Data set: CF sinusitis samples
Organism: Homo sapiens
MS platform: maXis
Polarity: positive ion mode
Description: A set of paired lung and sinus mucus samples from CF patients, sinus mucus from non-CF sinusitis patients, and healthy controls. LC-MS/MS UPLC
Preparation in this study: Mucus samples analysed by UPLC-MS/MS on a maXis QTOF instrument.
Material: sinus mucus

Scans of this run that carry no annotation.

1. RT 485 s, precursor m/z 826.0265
133.0927,"91"
193.0929,"72"
412.2818,"74"
688.2862,"71"
691.3173,"78"
718.7156,"77"
732.7354,"75"
753.4481,"77"
822.6349,"85"
826.0197,"100"

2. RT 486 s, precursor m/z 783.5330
180.1161,"29"
184.0752,"68"
200.2093,"29"
256.0826,"28"
365.3643,"25"
437.2018,"27"
558.8138,"25"
781.5113,"25"
782.0054,"27"
783.5337,"100"

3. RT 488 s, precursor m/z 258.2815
125.9532,"52"
131.0014,"47"
158.9378,"44"
195.9324,"45"
198.9230,"47"
200.9224,"64"
211.1109,"38"
216.9248,"100"
234.9421,"41"
236.9473,"48"

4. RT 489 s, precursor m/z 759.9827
176.1346,"54"
184.0739,"70"
322.1868,"60"
330.8969,"47"
337.2805,"43"
522.5657,"45"
522.5975,"58"
644.8081,"45"
667.7191,"48"
759.9836,"100"

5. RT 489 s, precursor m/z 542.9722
135.0065,"53"
340.9053,"57"
377.8903,"49"
439.8509,"48"
442.6728,"51"
469.9286,"51"
480.4663,"50"
498.4996,"51"
498.6028,"55"
507.5015,"100"

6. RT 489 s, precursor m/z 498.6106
123.0464,"54"
146.0984,"63"
177.1147,"100"
226.9537,"71"
331.1793,"66"
368.8916,"52"
396.8312,"52"
430.8567,"64"
438.0038,"63"
496.8366,"96"

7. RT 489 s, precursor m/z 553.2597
262.9402,"34"
288.9172,"33"
300.9163,"33"
329.8659,"30"
395.4883,"34"
419.1968,"40"
436.3185,"28"
487.2913,"29"
516.3063,"38"
553.2603,"100"

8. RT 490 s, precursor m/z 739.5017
178.1105,"23"
193.1178,"23"
251.1574,"29"
416.2555,"23"
493.8150,"24"
553.2703,"34"
718.7370,"24"
737.4890,"26"
737.9792,"33"
739.4976,"100"

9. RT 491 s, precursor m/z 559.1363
171.0660,"23"
200.1023,"23"
220.9361,"22"
286.8687,"21"
288.9261,"28"
301.2118,"37"
314.2029,"20"
330.8855,"23"
342.0123,"22"
559.1416,"100"

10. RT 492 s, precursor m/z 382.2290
217.9258,"16"
295.1948,"88"
296.2007,"56"
297.2097,"16"
313.2081,"91"
317.2369,"17"
331.2180,"100"
332.2235,"72"
333.2213,"18"
360.2506,"26"

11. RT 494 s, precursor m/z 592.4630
95.0849,"47"
192.1317,"34"
293.1680,"35"
313.2080,"100"
314.2099,"46"
331.2130,"61"
359.1711,"39"
566.6981,"36"
589.4158,"49"
590.3051,"41"

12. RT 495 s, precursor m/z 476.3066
149.1355,"29"
158.9754,"30"
188.1023,"32"
208.1517,"42"
327.4018,"29"
346.2209,"34"
381.2947,"33"
426.5136,"27"
437.7165,"35"
476.3081,"100"

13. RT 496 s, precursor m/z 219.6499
97.9886,"14"
98.9755,"23"
100.9740,"13"
100.9920,"17"
112.0261,"14"
112.9927,"27"
131.0026,"100"
134.9946,"15"
139.9416,"14"
149.0120,"81"

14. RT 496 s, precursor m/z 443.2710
323.2279,"65"
324.2311,"9"
325.2377,"11"
341.2385,"100"
342.2404,"16"
343.2472,"10"
359.2499,"74"
360.2545,"19"
361.2430,"9"
391.2791,"10"

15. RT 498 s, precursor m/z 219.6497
96.0889,"12"
98.9748,"29"
111.1200,"14"
112.9895,"39"
131.0038,"100"
132.0052,"13"
132.9999,"15"
149.0129,"41"
167.0217,"13"
172.0279,"14"

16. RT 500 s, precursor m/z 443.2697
123.0530,"20"
152.1006,"19"
240.9218,"21"
323.2303,"100"
326.2181,"22"
328.8690,"19"
341.2380,"84"
359.2475,"67"
360.2593,"20"
441.3882,"30"

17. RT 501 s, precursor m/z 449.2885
137.0174,"71"
323.2271,"31"
325.2375,"30"
329.2454,"56"
341.2437,"41"
365.2578,"30"
378.2617,"32"
381.3006,"100"
382.3061,"53"
397.7674,"32"

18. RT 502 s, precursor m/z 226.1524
97.9926,"70"
98.9761,"51"
100.9900,"37"
112.9866,"47"
128.0187,"36"
131.0006,"100"
149.0125,"31"
156.9768,"50"
184.0999,"65"
203.0551,"41"

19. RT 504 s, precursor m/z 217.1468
98.9760,"17"
112.9908,"31"
130.9354,"16"
131.0022,"100"
139.0132,"11"
149.0126,"27"
215.2633,"13"

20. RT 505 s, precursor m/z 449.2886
144.0728,"23"
158.9729,"27"
245.1351,"20"
263.0854,"20"
328.2233,"24"
329.2452,"19"
345.2388,"18"
368.3681,"18"
381.3020,"100"
447.3034,"20"

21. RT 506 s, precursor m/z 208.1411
100.9920,"44"
112.9927,"61"
131.0031,"100"
149.0126,"32"
150.0994,"30"
167.0217,"28"
206.1780,"30"

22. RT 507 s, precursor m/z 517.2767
176.9702,"25"
184.0746,"27"
211.0994,"25"
320.9020,"27"
329.2481,"26"
381.3001,"100"
398.8120,"32"
406.2827,"33"
425.2404,"35"
515.3164,"30"

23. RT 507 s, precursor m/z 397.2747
112.0324,"48"
121.0128,"20"
131.0023,"100"
141.1661,"20"
149.0139,"20"
187.0268,"21"
241.0670,"19"
284.3383,"21"
341.2386,"46"
359.2512,"34"

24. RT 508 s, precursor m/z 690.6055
157.0865,"10"
329.2517,"11"
330.9186,"18"
332.2974,"39"
381.2980,"100"
382.3059,"39"
461.3141,"11"
493.8371,"11"
504.7767,"11"
522.3018,"11"

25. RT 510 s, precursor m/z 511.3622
258.0578,"15"
335.1752,"18"
381.3083,"25"
391.1389,"16"
409.2350,"15"
422.8225,"15"
465.2655,"17"
466.8447,"15"
509.5915,"16"
511.3651,"100"

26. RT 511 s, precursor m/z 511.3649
168.1089,"8"
173.0762,"8"
196.0884,"9"
198.9863,"6"
202.9757,"8"
245.0977,"7"
267.1262,"7"
355.2067,"8"
391.2066,"7"
511.3646,"100"

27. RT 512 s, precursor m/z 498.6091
90.9772,"54"
140.0697,"50"
158.9647,"100"
222.9043,"43"
226.9638,"44"
285.9211,"46"
291.2357,"61"
323.8679,"50"
359.2578,"60"
368.8266,"43"

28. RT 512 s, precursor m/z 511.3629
135.0065,"10"
198.9919,"8"
221.1162,"8"
321.2087,"10"
364.3151,"8"
378.3043,"10"
397.2555,"9"
445.2055,"9"
500.8228,"10"
511.3667,"100"

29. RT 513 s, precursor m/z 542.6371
182.0819,"56"
261.2036,"50"
327.2505,"54"
448.8495,"54"
459.8037,"100"
504.2134,"56"
507.4989,"52"
507.5303,"57"
510.3588,"61"
540.8386,"60"

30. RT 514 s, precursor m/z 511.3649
106.9515,"21"
124.0418,"20"
146.9802,"21"
198.9919,"22"
242.2891,"21"
344.7856,"35"
387.8670,"21"
409.2188,"20"
473.2954,"23"
511.3654,"100"

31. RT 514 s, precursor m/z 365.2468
149.0237,"41"
158.9655,"100"
188.9259,"54"
200.9506,"49"
224.9413,"43"
283.1114,"54"
300.8887,"42"
305.0351,"51"
330.9186,"42"
363.2538,"51"

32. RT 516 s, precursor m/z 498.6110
158.9645,"64"
226.9537,"100"
227.9481,"52"
274.9138,"54"
294.9357,"47"
317.1519,"55"
369.8822,"46"
385.2337,"47"
461.2927,"53"
496.5474,"49"

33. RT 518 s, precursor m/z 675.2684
99.0276,"11"
262.9272,"13"
315.1596,"11"
336.9220,"26"
337.1237,"11"
407.1491,"29"
530.8234,"12"
630.7006,"12"
642.4199,"12"
675.2690,"100"

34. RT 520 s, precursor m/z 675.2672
158.9629,"38"
282.9038,"43"
298.0268,"45"
332.9418,"39"
382.8390,"38"
458.8424,"43"
507.8800,"38"
642.4218,"42"
672.9624,"54"
675.2729,"100"

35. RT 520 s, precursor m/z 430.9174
90.9744,"26"
138.0668,"25"
158.9648,"100"
197.0818,"25"
226.9548,"49"
228.1735,"25"
300.8922,"40"
311.2971,"42"
391.2805,"30"
403.2437,"24"

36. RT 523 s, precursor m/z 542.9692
134.9995,"30"
158.9629,"28"
200.9514,"100"
270.9814,"40"
409.2405,"30"
462.8114,"28"
480.5056,"29"
498.9984,"30"
508.0101,"31"
542.9697,"32"

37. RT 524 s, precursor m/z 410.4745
146.9826,"16"
161.0650,"18"
181.0227,"17"
214.2484,"14"
221.1103,"14"
223.9127,"19"
331.2191,"26"
337.2224,"19"
343.2000,"26"
410.4762,"100"

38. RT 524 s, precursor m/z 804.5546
184.0735,"81"
275.1086,"30"
608.8076,"44"
621.4933,"51"
622.5007,"67"
623.4941,"34"
657.2592,"30"
745.4963,"39"
802.4340,"34"
804.5497,"100"

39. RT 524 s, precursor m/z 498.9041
140.0734,"17"
158.9651,"100"
167.9876,"17"
173.0819,"17"
181.0816,"19"
265.1068,"20"
341.2361,"18"
373.2682,"17"
494.2661,"19"
496.8135,"18"

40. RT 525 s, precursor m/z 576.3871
161.0170,"35"
188.1034,"38"
216.9338,"44"
223.0796,"36"
256.1813,"42"
288.9240,"71"
347.2920,"41"
508.8224,"38"
540.8247,"37"
576.3854,"100"

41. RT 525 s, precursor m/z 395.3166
218.9317,"33"
240.9157,"44"
242.9184,"41"
259.9347,"51"
284.9192,"36"
302.8839,"43"
303.1922,"52"
339.2464,"40"
379.3076,"36"
393.2127,"100"

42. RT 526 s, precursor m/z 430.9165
90.9753,"46"
109.0985,"45"
133.0848,"55"
146.1057,"49"
158.0158,"51"
158.9666,"95"
274.9204,"62"
300.8913,"100"
307.1556,"47"
345.2107,"46"

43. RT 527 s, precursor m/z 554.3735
200.9534,"23"
222.1858,"30"
226.9584,"24"
335.1716,"27"
464.8216,"24"
510.8445,"23"
521.2971,"22"
545.0400,"23"
551.6389,"26"
554.3726,"100"

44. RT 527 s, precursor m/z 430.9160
121.1157,"38"
125.0012,"40"
158.9666,"86"
199.0396,"44"
226.9596,"100"
320.8628,"50"
321.1481,"33"
327.2578,"40"
339.2134,"36"
407.2099,"30"

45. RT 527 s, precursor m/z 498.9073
90.9802,"47"
135.0019,"47"
159.9656,"42"
197.0790,"29"
226.9499,"100"
236.1301,"34"
253.1008,"31"
324.1509,"39"
370.1234,"34"
378.8929,"41"

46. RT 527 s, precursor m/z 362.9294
138.1253,"25"
158.9643,"100"
165.9868,"32"
193.0902,"42"
226.9519,"50"
240.0577,"29"
300.8901,"40"
301.8976,"32"
303.1645,"26"
305.1742,"25"

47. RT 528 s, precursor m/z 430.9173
115.0372,"39"
158.9651,"100"
196.9254,"39"
222.9073,"37"
226.9503,"83"
243.0735,"38"
258.0450,"50"
300.8840,"49"
327.2505,"46"
372.3640,"36"

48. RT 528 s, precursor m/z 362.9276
158.9694,"100"
180.1749,"35"
232.0589,"52"
251.0596,"50"
259.9250,"43"
278.8945,"42"
305.8560,"47"
314.1993,"40"
361.2409,"35"

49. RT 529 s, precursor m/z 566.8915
158.9655,"38"
161.0170,"42"
209.0859,"36"
226.9555,"100"
227.9541,"34"
263.1241,"38"
390.8618,"43"
517.2971,"47"
524.2640,"38"
532.3632,"38"

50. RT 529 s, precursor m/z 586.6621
128.9526,"37"
221.0777,"38"
226.9509,"100"
227.9541,"57"
415.8658,"38"
460.2290,"42"
483.3367,"41"
542.6405,"48"
554.3756,"43"
555.3953,"39"

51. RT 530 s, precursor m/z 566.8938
128.0344,"35"
158.9651,"77"
160.9740,"37"
226.9522,"100"
295.2000,"32"
301.2133,"34"
307.1591,"28"
390.8358,"32"
459.2987,"34"
532.3422,"38"

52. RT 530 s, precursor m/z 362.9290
147.0043,"37"
158.9669,"100"
160.9715,"38"
179.0706,"39"
226.9513,"75"
300.8890,"60"
301.8837,"32"
361.2258,"36"
361.2791,"34"
361.3582,"38"

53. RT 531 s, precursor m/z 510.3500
196.9645,"32"
287.2823,"32"
330.2528,"29"
372.1747,"23"
379.7806,"30"
441.1499,"28"
466.2343,"24"
507.3240,"22"
508.5800,"24"
510.3501,"100"

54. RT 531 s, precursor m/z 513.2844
158.9729,"31"
226.9561,"37"
286.2645,"27"
330.2419,"24"
381.2986,"23"
465.5212,"25"
510.3461,"41"
510.8477,"100"
511.3592,"48"
511.5780,"29"

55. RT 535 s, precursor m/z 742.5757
146.9802,"43"
175.1139,"46"
184.0757,"100"
201.1284,"42"
381.3071,"60"
600.5370,"42"
683.5016,"92"
684.4948,"53"
684.5286,"63"
742.5795,"87"

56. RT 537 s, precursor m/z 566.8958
128.9526,"26"
144.0728,"28"
158.9630,"62"
166.0919,"26"
193.0763,"28"
226.9541,"100"
298.9207,"27"
390.8437,"27"
392.7306,"32"
532.3560,"25"

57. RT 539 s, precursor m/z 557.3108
139.0765,"54"
216.9338,"49"
257.1730,"49"
261.1136,"51"
288.9217,"100"
308.9053,"50"
376.8869,"95"
434.8998,"52"
440.8281,"49"
514.8445,"49"

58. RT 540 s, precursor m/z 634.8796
155.0949,"23"
177.1132,"23"
226.9543,"100"
227.9501,"19"
278.9012,"24"
294.9355,"18"
304.9065,"24"
320.2891,"24"
362.9211,"18"
495.3039,"23"

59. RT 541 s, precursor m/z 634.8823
158.9624,"20"
168.9460,"16"
226.9535,"100"
294.9381,"18"
315.0077,"21"
362.9257,"22"
386.8525,"18"
495.3079,"23"
539.1413,"16"
604.3765,"22"

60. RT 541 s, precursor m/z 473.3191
124.9389,"16"
133.9840,"19"
135.0056,"21"
200.9474,"18"
305.1310,"53"
336.9520,"17"
338.8836,"20"
361.1943,"100"
362.1978,"49"
471.3375,"24"

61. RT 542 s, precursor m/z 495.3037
132.0994,"10"
140.9557,"8"
226.9522,"13"
270.3102,"9"
310.9061,"13"
315.8914,"8"
342.8888,"10"
492.4537,"9"
493.2314,"10"
495.3040,"100"

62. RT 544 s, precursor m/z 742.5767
146.9839,"27"
157.0990,"23"
159.9681,"26"
184.0714,"100"
200.9563,"32"
336.9447,"24"
349.2753,"22"
683.4974,"89"
684.5128,"25"
742.5716,"62"

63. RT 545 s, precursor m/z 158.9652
118.0623,"38"
120.0820,"48"
131.0584,"44"
145.0755,"66"
146.0855,"100"

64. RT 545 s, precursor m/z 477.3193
135.0056,"65"
227.1615,"38"
230.9265,"28"
240.9187,"47"
351.2680,"43"
377.2328,"44"
409.3251,"81"
410.3416,"68"
475.3235,"100"
475.7058,"53"

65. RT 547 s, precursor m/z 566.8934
158.9657,"26"
226.9523,"100"
234.9541,"14"
380.9217,"14"
389.8174,"14"
395.0412,"18"
421.2689,"15"
429.2924,"24"
463.2610,"16"
565.3317,"16"

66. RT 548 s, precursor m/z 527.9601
165.0676,"45"
194.1175,"35"
212.9686,"38"
260.8596,"39"
357.8108,"37"
483.9450,"100"
494.7840,"43"
525.4266,"36"
526.2892,"40"
527.9644,"88"

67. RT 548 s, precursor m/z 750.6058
166.0658,"7"
184.0763,"37"
226.9647,"7"
360.3195,"14"
409.3415,"8"
413.2699,"100"
414.2685,"16"
415.2757,"10"
549.4861,"7"
588.8071,"9"

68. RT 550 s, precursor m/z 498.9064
158.9664,"97"
159.9681,"75"
222.9043,"32"
226.9492,"100"
248.9387,"32"
294.9427,"33"
360.3281,"63"
369.1936,"32"
396.8272,"33"
497.2794,"52"

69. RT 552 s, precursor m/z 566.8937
158.9685,"71"
226.9523,"100"
227.9607,"45"
271.1125,"44"
294.9358,"47"
307.1347,"48"
367.1239,"31"
369.2242,"39"
411.1713,"40"
428.8431,"31"

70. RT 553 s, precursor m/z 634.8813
158.9674,"33"
213.0935,"15"
226.9541,"100"
227.9552,"21"
296.8632,"16"
301.1407,"15"
362.9350,"30"
431.2699,"14"
439.5003,"13"
601.5226,"16"

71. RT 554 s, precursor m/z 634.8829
158.9666,"29"
226.9540,"100"
231.1412,"13"
264.2585,"13"
277.2186,"14"
303.2789,"14"
307.1556,"14"
362.9231,"18"
423.2523,"15"
517.2971,"15"

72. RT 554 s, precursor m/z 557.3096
144.0752,"42"
207.1479,"38"
210.1145,"38"
226.9553,"71"
284.2977,"100"
287.9269,"47"
398.8708,"47"
444.8926,"39"
448.1203,"43"
525.3536,"40"

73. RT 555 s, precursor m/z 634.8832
134.9995,"16"
151.1350,"13"
184.0773,"15"
209.0859,"16"
226.9531,"100"
228.9564,"14"
232.9177,"14"
300.8899,"15"
301.1407,"13"
461.2713,"16"

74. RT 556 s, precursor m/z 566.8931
129.0521,"14"
158.9662,"59"
159.9656,"14"
176.9782,"16"
226.9525,"100"
227.9642,"15"
244.9762,"13"
353.2402,"14"
413.2724,"15"
542.6498,"13"

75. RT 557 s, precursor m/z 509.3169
158.9639,"44"
226.9523,"47"
239.9609,"47"
262.9014,"37"
321.2408,"38"
371.1678,"55"
372.1785,"38"
409.2271,"38"
492.5523,"41"
509.3194,"100"

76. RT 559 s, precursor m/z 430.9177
124.0463,"36"
124.9990,"26"
158.9657,"100"
226.9492,"30"
294.9324,"23"
297.2062,"24"
300.8867,"28"
312.2937,"27"
322.8623,"27"
429.3083,"27"

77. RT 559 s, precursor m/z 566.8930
150.1287,"13"
158.9647,"35"
200.9563,"12"
209.1204,"14"
226.9539,"100"
239.9652,"12"
294.9379,"12"
362.8617,"13"
542.6173,"13"
543.2805,"12"

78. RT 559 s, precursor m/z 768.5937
129.9920,"12"
184.0746,"33"
226.9518,"39"
362.9331,"32"
381.3568,"12"
430.9125,"19"
441.2879,"13"
640.2427,"13"
709.5193,"34"
768.5924,"100"

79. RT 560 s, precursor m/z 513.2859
106.9535,"48"
142.9404,"100"
144.9365,"39"
158.9603,"40"
226.9577,"42"
242.9255,"51"
287.1406,"46"
445.3105,"45"
510.8670,"82"
513.2801,"71"

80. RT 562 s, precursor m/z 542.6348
134.0163,"35"
135.0065,"35"
200.9543,"100"
226.9528,"54"
235.1250,"33"
250.1774,"40"
270.9933,"35"
336.9334,"33"
404.9320,"36"
540.3619,"40"

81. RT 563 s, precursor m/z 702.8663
158.9646,"20"
179.0679,"12"
184.0742,"67"
184.1205,"11"
226.9530,"100"
294.9347,"21"
362.9323,"15"
367.0324,"11"
425.2527,"13"
670.8856,"13"

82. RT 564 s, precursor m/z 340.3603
88.0755,"5"
88.0886,"7"
135.0042,"18"
240.1471,"12"
246.1207,"11"
292.0208,"21"
323.7103,"6"
324.1617,"14"
338.8104,"12"
340.3621,"100"

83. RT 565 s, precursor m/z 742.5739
184.0750,"67"
200.9536,"28"
202.9984,"12"
336.9350,"18"
404.9280,"15"
538.5328,"13"
683.5020,"46"
684.5057,"16"
740.5668,"100"
742.5793,"23"

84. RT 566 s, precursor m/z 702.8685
135.0019,"12"
158.9681,"15"
184.0739,"60"
226.9530,"100"
264.2714,"11"
294.9397,"12"
362.9357,"13"
363.9338,"9"
463.3167,"9"
670.8804,"16"

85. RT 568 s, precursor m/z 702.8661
158.9688,"25"
184.0745,"80"
184.1394,"23"
200.9546,"18"
226.9541,"100"
286.1298,"21"
362.9341,"53"
371.0582,"18"
376.8928,"23"
522.5975,"17"

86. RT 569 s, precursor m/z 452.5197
123.0420,"10"
140.9652,"10"
167.0732,"10"
171.1389,"10"
215.0706,"12"
223.1004,"8"
228.2727,"10"
257.1666,"9"
320.1396,"11"
452.5252,"100"

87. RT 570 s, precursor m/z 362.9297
158.9646,"100"
159.9706,"40"
226.9536,"41"
230.0683,"31"
251.0407,"37"
262.2049,"22"
282.8792,"25"
323.1270,"25"

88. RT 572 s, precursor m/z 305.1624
200.8801,"37"
200.9252,"44"
212.2393,"37"
251.1479,"34"
263.7670,"33"
305.1619,"100"

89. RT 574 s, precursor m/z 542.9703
199.0957,"16"
200.9530,"100"
226.9551,"27"
268.9279,"15"
269.1532,"18"
270.9753,"15"
325.1514,"16"
336.9332,"30"
360.3261,"15"
540.4545,"16"

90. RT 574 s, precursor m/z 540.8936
129.9920,"19"
135.0042,"19"
144.0776,"19"
200.9542,"100"
226.9456,"17"
240.9206,"28"
298.9138,"16"
323.1627,"20"
538.2914,"17"
538.7948,"23"

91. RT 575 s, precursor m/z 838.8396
158.9654,"28"
184.0745,"42"
200.9619,"31"
226.9542,"61"
362.9297,"100"
430.9124,"66"
498.9015,"40"
506.9072,"30"
566.8970,"28"
770.6270,"36"

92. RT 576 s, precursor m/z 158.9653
145.0755,"35"
146.0830,"100"
147.5042,"5"

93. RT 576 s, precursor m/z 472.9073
129.9875,"36"
135.0040,"84"
136.0096,"40"
200.9513,"100"
205.1049,"36"
253.1135,"37"
301.8872,"29"
334.1449,"36"
368.9833,"33"
401.3157,"33"

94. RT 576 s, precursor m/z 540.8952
123.0464,"21"
130.9992,"18"
133.9771,"19"
158.9688,"21"
200.9520,"100"
249.1586,"17"
270.9716,"17"
502.4921,"28"
538.3191,"25"
539.2892,"19"

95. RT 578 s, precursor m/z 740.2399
226.9539,"8"
381.2938,"9"
670.3599,"8"
683.4940,"15"
684.5125,"8"
699.2178,"100"
700.2173,"32"
701.2146,"47"
702.2113,"10"
738.5567,"34"

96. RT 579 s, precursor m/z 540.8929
135.0072,"31"
144.0776,"59"
158.9666,"34"
196.1051,"31"
200.9541,"100"
247.1771,"31"
502.5047,"47"
537.6160,"39"
538.3167,"27"
538.8097,"28"

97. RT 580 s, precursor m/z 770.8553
184.0750,"100"
226.9524,"50"
362.9277,"34"
413.2748,"19"
696.8073,"14"
709.5185,"28"
710.5242,"15"
711.5231,"14"
768.5235,"15"
768.5945,"38"

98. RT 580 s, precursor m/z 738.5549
226.9565,"22"
268.9508,"19"
301.2236,"18"
311.2922,"19"
398.8954,"23"
477.8046,"21"
683.4991,"29"
699.2119,"64"
701.2193,"21"
738.5580,"100"

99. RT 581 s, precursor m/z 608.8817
200.9556,"100"
226.9551,"57"
265.9727,"28"
268.9638,"23"
270.9779,"21"
336.9279,"35"
387.8905,"22"
412.8396,"25"
419.2208,"24"
606.9136,"23"

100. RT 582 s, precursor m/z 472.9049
116.0577,"26"
135.0068,"31"
158.9704,"27"
200.9542,"100"
270.9865,"30"
277.1424,"34"
331.9004,"35"
417.2224,"30"
470.2004,"26"
471.3359,"64"

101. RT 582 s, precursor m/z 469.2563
129.9907,"44"
133.0871,"44"
158.9614,"48"
221.1162,"52"
226.9538,"49"
266.9798,"58"
323.1448,"48"
425.2322,"50"
466.5313,"53"
467.5436,"100"

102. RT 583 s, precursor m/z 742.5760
184.0735,"100"
200.9572,"35"
226.9553,"25"
265.9666,"24"
336.9266,"44"
402.9463,"18"
582.8677,"20"
683.5034,"40"
684.5111,"18"
742.5796,"58"

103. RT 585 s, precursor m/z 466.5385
129.9945,"4"
158.9616,"3"
210.2155,"3"
242.2892,"8"
244.2914,"3"
274.9303,"3"
401.1961,"3"
447.2276,"3"
464.3282,"3"
466.5388,"100"

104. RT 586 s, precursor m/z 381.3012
107.9683,"38"
150.1336,"40"
216.0846,"31"
220.0757,"34"
242.1095,"31"
258.1217,"38"
259.1493,"56"
273.1644,"32"
284.1437,"32"
315.2160,"100"

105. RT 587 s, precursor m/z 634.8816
90.9775,"8"
133.0871,"9"
155.0527,"9"
158.9650,"29"
226.9529,"100"
257.1411,"11"
294.9392,"17"
407.8406,"9"
430.9062,"10"
488.3814,"8"

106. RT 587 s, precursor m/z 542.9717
200.9537,"100"
223.0975,"14"
226.9524,"24"
243.9431,"13"
270.9776,"20"
338.1183,"12"
410.2557,"13"
477.1697,"13"
502.4983,"27"
542.9743,"16"

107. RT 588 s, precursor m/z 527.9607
122.9868,"100"
144.0704,"89"
210.1174,"80"
226.9498,"77"
249.1586,"65"
265.9597,"68"
284.1537,"65"
483.9319,"77"
484.2569,"68"
527.9600,"84"

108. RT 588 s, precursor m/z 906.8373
158.9684,"40"
184.0773,"64"
226.9559,"63"
294.9372,"55"
362.9317,"92"
430.9190,"100"
498.9175,"43"
566.9172,"42"
696.8388,"47"
768.5791,"47"

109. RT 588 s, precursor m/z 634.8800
138.0621,"10"
158.9641,"39"
200.9591,"14"
209.0859,"10"
226.9527,"100"
227.9523,"11"
296.9935,"10"
362.9209,"12"
362.9494,"10"
590.7596,"12"

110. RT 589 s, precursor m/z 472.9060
116.0534,"70"
132.9838,"51"
135.0051,"100"
158.9660,"56"
197.9881,"58"
200.9560,"99"
237.1097,"55"
271.0601,"62"
333.1960,"58"
422.8225,"57"

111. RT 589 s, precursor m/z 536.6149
129.9899,"15"
200.9567,"26"
216.9280,"22"
283.1281,"13"
386.1600,"13"
399.1737,"17"
401.1682,"13"
442.9031,"13"
513.9800,"16"
536.6165,"100"

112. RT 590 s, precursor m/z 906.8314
184.0827,"50"
294.9392,"51"
362.9209,"65"
430.9168,"69"
498.9038,"100"
566.9033,"33"
710.5194,"37"
719.2332,"44"
768.5975,"46"
769.6021,"48"

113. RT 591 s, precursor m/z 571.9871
133.0848,"63"
158.9668,"41"
200.9563,"44"
226.9498,"100"
313.1665,"50"
319.1646,"51"
336.9337,"45"
373.2428,"46"
506.8445,"49"
569.8102,"51"

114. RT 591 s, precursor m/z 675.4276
184.0752,"6"
200.9533,"13"
226.9541,"5"
265.9659,"9"
280.9970,"4"
300.8887,"4"
333.9568,"4"
336.9306,"8"
387.1931,"4"
675.4271,"100"

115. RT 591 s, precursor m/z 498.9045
90.9770,"16"
158.9648,"100"
226.9522,"42"
227.9541,"9"
295.0930,"10"
322.8752,"13"
363.8746,"10"
388.3532,"9"
496.5500,"12"
496.8357,"10"

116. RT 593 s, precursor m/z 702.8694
158.9651,"16"
226.9541,"100"
227.9570,"9"
264.2707,"25"
265.2733,"15"
294.9411,"11"
362.9286,"19"
490.5092,"8"
502.4957,"9"
520.5110,"13"

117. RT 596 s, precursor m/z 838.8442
150.0458,"16"
226.9536,"43"
294.9419,"22"
362.9331,"72"
430.9166,"100"
498.8994,"28"
697.6796,"17"
728.8134,"15"
768.5970,"28"
770.5829,"25"

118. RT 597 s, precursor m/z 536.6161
90.9791,"11"
129.9904,"20"
226.9514,"10"
265.9759,"18"
301.1407,"10"
313.0573,"12"
477.2566,"10"
520.8246,"10"
532.7831,"10"
536.6192,"100"
